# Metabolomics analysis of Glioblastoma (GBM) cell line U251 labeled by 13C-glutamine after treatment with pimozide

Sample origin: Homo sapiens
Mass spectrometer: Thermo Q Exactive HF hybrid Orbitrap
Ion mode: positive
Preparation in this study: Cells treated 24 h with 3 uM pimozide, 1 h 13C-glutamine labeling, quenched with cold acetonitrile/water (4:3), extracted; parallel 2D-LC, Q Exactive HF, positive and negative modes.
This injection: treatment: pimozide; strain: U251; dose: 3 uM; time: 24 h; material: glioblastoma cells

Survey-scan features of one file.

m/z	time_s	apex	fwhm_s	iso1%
69.045	1083	3.6e5	324	-
216.922	1084	3.2e5	238	-
183.138	1084	1.7e5	7	-
236.164	1084	1.1e6	3	16
310.200	1085	1.8e5	3	17
253.177	1087	4.2e5	3	14
231.195	1087	6.7e5	2	12
145.122	1087	5.5e5	2	-
127.112	1087	5.2e5	2	-
141.091	1087	2.6e5	3	-
286.201	1087	2.6e5	4	20
186.221	1087	6.8e5	16	-
277.140	1087	5.8e5	3	15
284.185	1087	2.0e5	2	18
137.096	1087	1.9e5	6	-
293.114	1087	1.8e5	2	16
299.122	1087	2.6e5	2	18
123.080	1088	1.2e6	4	5
181.122	1088	2.8e5	4	12
263.164	1088	6.0e5	3	18
267.195	1090	2.7e5	3	-
318.190	1091	2.6e5	5	-
225.148	1091	1.1e6	3	15
282.206	1091	8.4e5	2	18
172.169	1092	1.3e6	4	11
199.169	1092	4.0e5	6	-
283.190	1094	3.3e5	5	-
266.232	1095	5.3e5	4	-
250.209	1095	2.8e5	4	-
271.188	1095	2.9e5	5	-
241.179	1096	4.2e5	6	-
258.206	1096	2.1e5	7	19
197.117	1096	3.8e5	3	13
137.096	1096	2.1e5	5	-
233.174	1096	2.4e5	2	14
346.221	1097	2.3e5	5	-
299.182	1098	8.6e5	2	15
277.200	1098	7.5e5	2	15
171.138	1098	6.8e5	2	10
198.185	1106	2.3e5	3	11
235.132	1107	1.1e6	5	15
274.201	1107	3.5e5	5	17
253.179	1108	5.9e5	9	-
149.023	1109	4.2e5	3	9
177.054	1109	3.0e5	2	11
223.096	1109	2.6e5	3	13
294.227	1109	2.8e5	2	-
299.182	1109	2.2e5	3	-
183.138	1110	2.2e5	3	11
338.252	1111	2.0e5	3	20
239.164	1112	1.2e6	4	15
217.122	1112	2.1e5	2	15
256.190	1112	1.3e6	2	16
139.111	1114	2.4e5	3	9
197.153	1114	6.0e5	2	14
121.101	1114	3.2e5	4	10
327.007	1115	8.2e5	4	-
329.004	1115	8.0e5	4	-
331.001	1116	2.5e5	4	-
179.106	1118	2.9e5	3	11
311.183	1118	2.3e5	3	19
209.153	1118	1.1e6	3	14
196.169	1119	3.9e5	2	13
413.057	1119	2.6e5	3	-
237.185	1120	5.7e5	4	18
272.222	1120	9.1e5	3	17
277.177	1120	4.2e5	4	-
111.020	1122	1.8e5	22	-
184.985	1122	2.0e5	103	-
80.948	1122	1.8e5	92	-
200.996	1122	1.7e5	81	-
199.001	1122	4.3e5	81	-
228.195	1122	4.4e5	3	17
398.240	1122	3.3e5	2	25
421.316	1122	2.5e5	2	29
210.185	1122	2.4e5	3	-
99.512	1122	1.8e5	37	-
404.219	1124	2.8e5	2	27
409.174	1124	6.5e5	2	20
387.192	1124	5.0e5	2	21
309.205	1124	2.9e5	4	19
269.209	1124	2.8e5	4	-
230.211	1125	1.9e5	3	13
186.185	1125	1.8e5	3	13
213.185	1125	7.0e5	3	13
362.216	1127	1.9e5	3	-
468.307	1128	2.8e5	2	27
230.247	1129	5.7e5	11	-
311.182	1129	2.3e5	3	19
231.137	1130	1.8e5	2	15
432.237	1130	6.0e5	4	26
415.211	1130	2.6e5	3	27
437.192	1130	2.2e5	3	24
113.059	1130	8.5e5	3	4
301.164	1130	7.9e5	3	17
323.146	1130	7.1e5	3	16
200.237	1135	2.3e5	15	15
139.988	1137	2.1e5	14	-
297.205	1137	1.7e5	9	-
241.177	1138	3.6e5	3	13
